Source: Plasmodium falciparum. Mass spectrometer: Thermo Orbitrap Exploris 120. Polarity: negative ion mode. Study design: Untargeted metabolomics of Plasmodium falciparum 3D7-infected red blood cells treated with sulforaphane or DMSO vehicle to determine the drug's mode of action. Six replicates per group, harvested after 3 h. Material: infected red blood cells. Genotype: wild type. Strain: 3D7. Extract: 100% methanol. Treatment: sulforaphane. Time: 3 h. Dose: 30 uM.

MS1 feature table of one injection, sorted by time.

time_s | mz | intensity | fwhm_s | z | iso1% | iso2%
250 | 283.256 | 1.4e5 | 9 | - | - | -
251 | 730.540 | 3.2e5 | 111 | 1 | 47 | -
251 | 353.049 | 9.1e4 | 38 | - | - | -
251 | 640.561 | 6.3e4 | 42 | - | - | -
252 | 660.630 | 5.8e4 | 90 | - | - | -
254 | 634.615 | 6.7e4 | 74 | - | - | -
255 | 620.599 | 2.4e5 | 97 | - | - | -
255 | 71.847 | 1.1e5 | 88 | - | - | -
255 | 93.020 | 7.7e4 | 16 | - | - | -
257 | 1010.751 | 1.4e5 | 103 | - | - | -
258 | 283.256 | 1.3e5 | 7 | - | - | -
258 | 621.602 | 1.1e5 | 87 | - | - | -
258 | 103.040 | 8.4e4 | 50 | - | - | -
259 | 138.056 | 8.8e4 | 33 | - | - | -
261 | 672.630 | 7.9e4 | 65 | - | - | -
265 | 283.256 | 1.2e5 | 23 | - | - | -
265 | 281.239 | 6.2e4 | 54 | - | - | -
266 | 1009.748 | 2.0e5 | 99 | - | - | -
266 | 82.729 | 1.2e5 | 56 | - | - | -
267 | 632.635 | 7.7e4 | 66 | - | - | -
268 | 93.020 | 7.5e4 | 12 | - | - | -
268 | 650.636 | 5.7e4 | 32 | - | - | -
269 | 665.537 | 5.5e5 | 108 | - | - | -
269 | 674.646 | 1.0e5 | 93 | - | - | -
271 | 779.580 | 1.5e5 | 98 | - | - | -
272 | 848.655 | 9.4e4 | 38 | - | - | -
273 | 102.056 | 1.0e5 | 111 | - | - | -
273 | 1033.748 | 6.6e4 | 85 | - | - | -
274 | 984.736 | 1.1e5 | 88 | - | - | -
277 | 728.560 | 1.7e5 | 89 | - | - | -
277 | 1035.763 | 9.6e4 | 67 | - | - | -
277 | 836.595 | 8.1e4 | 137 | - | - | -
277 | 780.589 | 6.5e4 | 73 | - | - | -
278 | 165.041 | 3.0e5 | 173 | - | - | -
279 | 648.631 | 3.7e5 | 84 | - | - | -
279 | 987.755 | 9.8e4 | 93 | - | - | -
280 | 689.621 | 6.6e4 | 67 | - | - | -
280 | 93.020 | 8.5e4 | 24 | - | - | -
280 | 1038.782 | 8.0e4 | 64 | - | - | -
280 | 1036.767 | 6.7e4 | 86 | - | - | -
281 | 985.748 | 4.2e5 | 94 | - | - | -
282 | 1011.763 | 4.9e5 | 90 | 1 | 66 | -
282 | 667.543 | 7.4e4 | 18 | - | - | -
283 | 283.256 | 9.3e4 | 8 | - | - | -
283 | 690.509 | 6.4e4 | 95 | - | - | -
284 | 986.751 | 2.6e5 | 97 | - | - | -
284 | 1037.779 | 1.3e5 | 92 | - | - | -
284 | 1040.798 | 9.2e4 | 72 | - | - | -
284 | 675.649 | 6.0e4 | 73 | - | - | -
285 | 1014.782 | 1.7e5 | 71 | - | - | -
286 | 746.562 | 3.3e5 | 109 | - | - | -
286 | 415.183 | 5.7e4 | 51 | - | - | -
287 | 778.577 | 2.8e5 | 114 | - | - | -
287 | 666.540 | 2.8e5 | 98 | - | - | -
287 | 649.635 | 2.1e5 | 81 | - | - | -
288 | 82.729 | 1.2e5 | 22 | - | - | -
288 | 863.620 | 8.4e4 | 66 | - | - | -
293 | 371.066 | 8.8e4 | 40 | - | - | -
294 | 862.618 | 1.6e5 | 69 | - | - | -
296 | 1013.778 | 2.8e5 | 88 | - | - | -
301 | 283.256 | 8.3e4 | 49 | - | - | -
301 | 689.620 | 7.6e4 | 16 | - | - | -
303 | 1015.786 | 8.0e4 | 58 | - | - | -
305 | 1039.794 | 1.4e5 | 72 | - | - | -
305 | 642.576 | 1.1e5 | 60 | - | - | -
305 | 295.183 | 1.1e5 | 29 | - | - | -
312 | 93.020 | 6.6e4 | 7 | - | - | -
316 | 279.191 | 8.0e4 | 29 | - | - | -
316 | 109.041 | 5.8e4 | 69 | - | - | -
317 | 255.224 | 6.1e4 | 27 | - | - | -
318 | 213.964 | 4.7e5 | 21 | - | - | -
318 | 77.013 | 2.1e5 | 71 | - | - | -
320 | 641.573 | 2.2e5 | 70 | - | - | -
320 | 93.020 | 8.7e4 | 6 | - | - | -
321 | 75.010 | 3.4e5 | 12 | - | - | -
322 | 203.129 | 7.1e4 | 32 | - | - | -
322 | 866.576 | 6.2e4 | 45 | - | - | -
323 | 223.028 | 2.6e5 | 109 | - | - | -
325 | 107.934 | 7.1e4 | 36 | - | - | -
325 | 293.187 | 6.4e4 | 11 | - | - | -
325 | 185.112 | 5.9e4 | 50 | - | - | -
326 | 239.060 | 4.6e5 | 106 | - | - | -
326 | 309.175 | 6.6e4 | 14 | - | - | -
326 | 243.196 | 5.9e4 | 22 | - | - | -
327 | 196.867 | 8.8e4 | 15 | - | - | -
327 | 93.020 | 8.6e4 | 8 | - | - | -
329 | 166.054 | 4.4e5 | 61 | - | - | -
329 | 194.869 | 1.1e5 | 34 | - | - | -
329 | 125.899 | 9.2e4 | 43 | - | - | -
330 | 208.062 | 5.9e4 | 19 | - | - | -
331 | 130.931 | 4.8e5 | 38 | - | - | -
331 | 91.030 | 3.3e5 | 73 | - | - | -
331 | 212.835 | 9.1e4 | 27 | - | - | -
331 | 77.014 | 7.0e4 | 64 | - | - | -
331 | 840.567 | 6.0e4 | 37 | - | - | -
332 | 293.187 | 8.1e4 | 9 | - | - | -
333 | 144.965 | 2.3e5 | 85 | - | - | -
333 | 125.900 | 1.8e5 | 43 | - | - | -
333 | 108.996 | 1.2e5 | 69 | - | - | -
333 | 93.020 | 8.5e4 | 24 | - | - | -
333 | 214.833 | 8.1e4 | 31 | - | - | -
333 | 912.569 | 6.4e4 | 69 | - | - | -
333 | 112.052 | 5.8e4 | 7 | - | - | -
334 | 293.165 | 7.5e4 | 10 | - | - | -
334 | 241.057 | 5.9e4 | 37 | - | - | -
335 | 270.252 | 5.9e4 | 37 | - | - | -
336 | 228.205 | 4.5e5 | 70 | - | - | -
337 | 213.150 | 5.7e4 | 39 | - | - | -
339 | 392.761 | 1.1e5 | 35 | - | - | -
339 | 240.059 | 7.9e4 | 28 | - | - | -
340 | 313.078 | 2.2e5 | 76 | - | - | -
340 | 361.260 | 7.7e4 | 49 | - | - | -
340 | 814.555 | 6.6e4 | 39 | - | - | -
341 | 133.087 | 3.4e5 | 8 | - | - | -
341 | 293.165 | 7.8e4 | 54 | - | - | -
342 | 833.519 | 1.2e5 | 53 | - | - | -
342 | 379.753 | 6.6e4 | 29 | - | - | -
343 | 165.041 | 3.3e5 | 94 | - | - | -
343 | 76.970 | 1.1e5 | 59 | - | - | -
343 | 435.227 | 8.7e4 | 45 | - | - | -
344 | 311.296 | 6.0e4 | 18 | - | - | -
344 | 132.929 | 2.2e5 | 37 | - | - | -
344 | 175.098 | 1.6e5 | 17 | - | - | -
344 | 103.999 | 9.7e4 | 92 | - | - | -
344 | 235.170 | 6.5e4 | 60 | - | - | -
345 | 213.186 | 9.1e4 | 61 | - | - | -
345 | 299.259 | 6.5e4 | 77 | - | - | -
347 | 211.134 | 6.6e4 | 5 | - | - | -
347 | 773.515 | 6.2e4 | 33 | - | - | -
348 | 329.288 | 7.1e4 | 12 | - | - | -
349 | 205.160 | 3.9e5 | 65 | - | - | -
349 | 220.147 | 1.5e5 | 54 | - | - | -
349 | 298.247 | 7.8e4 | 25 | - | - | -
349 | 277.194 | 6.5e4 | 7 | - | - | -
350 | 293.187 | 9.9e4 | 11 | - | - | -
350 | 207.012 | 9.7e4 | 19 | - | - | -
350 | 173.118 | 7.3e4 | 21 | - | - | -
350 | 496.326 | 7.0e4 | 24 | - | - | -
351 | 221.082 | 4.4e5 | 60 | - | - | -
351 | 135.971 | 2.7e5 | 25 | - | - | -
351 | 189.132 | 1.1e5 | 55 | - | - | -
351 | 461.160 | 7.3e4 | 39 | - | - | -
351 | 481.332 | 7.0e4 | 26 | - | - | -
351 | 725.997 | 5.7e4 | 7 | - | - | -
353 | 389.270 | 2.7e5 | 54 | - | - | -
353 | 75.010 | 2.1e5 | 12 | - | - | -
353 | 307.212 | 1.7e5 | 64 | - | - | -
353 | 462.246 | 1.5e5 | 36 | - | - | -
353 | 585.383 | 1.0e5 | 28 | - | - | -
353 | 263.129 | 9.3e4 | 37 | - | - | -
353 | 240.143 | 8.4e4 | 34 | - | - | -
353 | 258.113 | 7.3e4 | 32 | - | - | -
353 | 250.145 | 7.1e4 | 16 | - | - | -
353 | 206.163 | 6.9e4 | 40 | - | - | -
353 | 201.113 | 6.5e4 | 23 | - | - | -
353 | 762.508 | 6.5e4 | 8 | - | - | -
354 | 309.170 | 1.8e5 | 52 | - | - | -
354 | 382.206 | 1.2e5 | 46 | - | - | -
354 | 255.224 | 6.3e4 | 8 | - | - | -
354 | 953.858 | 6.1e4 | 46 | - | - | -
354 | 244.985 | 6.0e4 | 11 | - | - | -
354 | 393.769 | 3.0e5 | 39 | - | - | -
354 | 404.761 | 1.4e5 | 35 | - | - | -
355 | 421.227 | 1.5e5 | 55 | - | - | -
355 | 678.445 | 1.2e5 | 20 | - | - | -
355 | 210.114 | 1.0e5 | 22 | - | - | -
355 | 75.011 | 7.5e4 | 15 | - | - | -
355 | 222.085 | 6.8e4 | 41 | - | - | -
355 | 151.040 | 6.4e4 | 9 | - | - | -
355 | 182.009 | 5.7e4 | 72 | - | - | -
356 | 381.203 | 5.3e5 | 56 | - | - | -
356 | 306.219 | 5.2e5 | 78 | - | - | -
356 | 293.195 | 3.1e5 | 62 | - | - | -
356 | 328.155 | 1.8e5 | 46 | - | - | -
356 | 571.367 | 1.7e5 | 17 | - | - | -
356 | 353.200 | 1.5e5 | 59 | - | - | -
356 | 342.134 | 1.4e5 | 35 | - | - | -
356 | 222.158 | 1.1e5 | 49 | - | - | -
356 | 253.144 | 1.1e5 | 40 | - | - | -
356 | 293.165 | 8.7e4 | 4 | - | - | -
356 | 625.418 | 8.3e4 | 22 | - | - | -
356 | 418.187 | 8.1e4 | 43 | - | - | -
356 | 209.095 | 7.7e4 | 54 | - | - | -
356 | 333.207 | 7.2e4 | 22 | - | - | -
356 | 533.388 | 6.2e4 | 40 | - | - | -
356 | 661.395 | 6.2e4 | 27 | - | - | -
356 | 367.216 | 6.1e4 | 7 | - | - | -
356 | 305.180 | 6.0e4 | 14 | - | - | -
357 | 279.180 | 4.3e5 | 69 | 1 | 23 | -
357 | 196.984 | 2.3e5 | 49 | - | - | -
357 | 239.092 | 1.7e5 | 26 | - | - | -
357 | 307.166 | 1.4e5 | 58 | - | - | -
357 | 277.145 | 1.3e5 | 62 | - | - | -
357 | 277.174 | 8.3e4 | 48 | - | - | -
357 | 705.473 | 7.5e4 | 32 | - | - | -
357 | 85.004 | 6.4e4 | 17 | - | - | -
358 | 319.231 | 3.9e5 | 62 | - | - | -
358 | 367.224 | 3.1e5 | 37 | 1 | 25 | -
358 | 292.192 | 1.4e5 | 32 | - | - | -
358 | 75.010 | 1.0e5 | 8 | - | - | -
